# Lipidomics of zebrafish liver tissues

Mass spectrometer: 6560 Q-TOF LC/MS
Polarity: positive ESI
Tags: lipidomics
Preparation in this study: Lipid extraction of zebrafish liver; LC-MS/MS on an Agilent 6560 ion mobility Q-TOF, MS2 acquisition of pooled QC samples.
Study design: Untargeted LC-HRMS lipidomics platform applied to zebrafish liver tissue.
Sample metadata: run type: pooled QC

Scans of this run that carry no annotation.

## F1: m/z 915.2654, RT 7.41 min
371.0998:100 355.0699:49 445.1203:28 429.0894:26 281.0530:25 297.0812:16 223.0655:12 341.0187:10 372.1026:10 356.0678:9 430.0922:4 357.0685:4 341.2862:4 595.4672:4 373.1023:3 503.1135:3 446.1146:3 285.2198:3

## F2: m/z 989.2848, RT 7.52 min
355.0706:100 371.1030:82 429.0873:65 281.0520:34 73.0456:25 297.0814:25 223.0647:22 430.0869:18 356.0696:17 445.1207:15 282.0539:15 266.9998:12 372.1009:12 221.0842:11 446.1160:10 431.0828:9 343.0090:6 503.0988:5 578.1296:5 415.0380:5 341.0148:5 369.1245:4 207.0327:4 907.6624:3

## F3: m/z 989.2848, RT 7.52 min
371.1001:100 355.0698:64 429.0920:41 445.1192:26 223.0596:23 267.0004:16 282.0529:13 281.0489:13 148.0623:13 295.1045:11 989.2710:11 372.1030:10 504.1066:9 447.1169:9 430.0837:9 446.1160:7 503.1041:6 964.2533:5

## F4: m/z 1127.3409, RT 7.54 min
429.0868:100 355.0710:88 281.0525:63 221.0828:41 295.1017:22 147.0652:21 341.0151:19 369.1222:14 503.0988:11 1111.2952:6 222.1545:5 415.0338:3 267.0027:2

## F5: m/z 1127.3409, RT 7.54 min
429.0885:100 355.0707:63 369.1247:45 503.1165:18 281.0488:17 221.0857:14 1111.2823:10 651.1437:8 415.0321:8 577.1337:8 341.0144:5 356.0583:5 872.6721:5 873.1959:4 723.5842:4

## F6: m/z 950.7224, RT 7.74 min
415.0269:100 554.7751:76 505.4227:56 355.0633:55 509.3736:36 746.6384:35 355.2584:34 866.2228:29

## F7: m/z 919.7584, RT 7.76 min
575.4998:100 201.1629:38 623.4980:34 621.4813:34 107.0479:30 601.5232:18 293.2276:14 107.0854:12 267.2094:5

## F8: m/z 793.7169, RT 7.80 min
523.4700:100 549.4894:72 97.1019:70 130.0641:43 521.4611:30 495.4440:26 509.4640:18 652.5284:8 536.0310:4

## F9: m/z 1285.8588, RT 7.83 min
429.0880:100 355.0685:72 371.1010:66 445.1197:55 221.0819:35 503.1068:25 372.1024:22 281.0490:21 446.1216:17 430.0872:14 341.0091:13 356.0664:12 297.0811:11 207.0303:11 224.0598:11 295.1050:9 577.1230:8 431.1111:7 266.9964:6 446.1871:5 519.1403:5 73.0475:5 578.1222:5 208.0300:5 369.1130:4 505.1046:4 676.8574:3 339.0317:3 653.1395:3 250.9679:3 504.1089:3

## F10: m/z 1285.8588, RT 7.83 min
371.1020:100 445.1205:44 355.0682:41 503.1080:24 281.0514:19 372.1016:18 519.1409:13 727.5953:12 341.0139:9 577.1193:8 356.0699:8 520.1419:7 651.1369:6 504.1084:5 358.0935:5 429.0900:4 342.0220:4 447.1153:4 295.1011:4 431.4356:2 578.1230:2

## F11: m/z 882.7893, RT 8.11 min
634.5944:100 552.7733:86 566.5367:71 582.5447:45 553.7839:45 536.5108:40 498.4630:37 607.5518:13

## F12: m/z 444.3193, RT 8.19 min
341.0129:100 147.0614:71 163.0625:30 221.0806:29
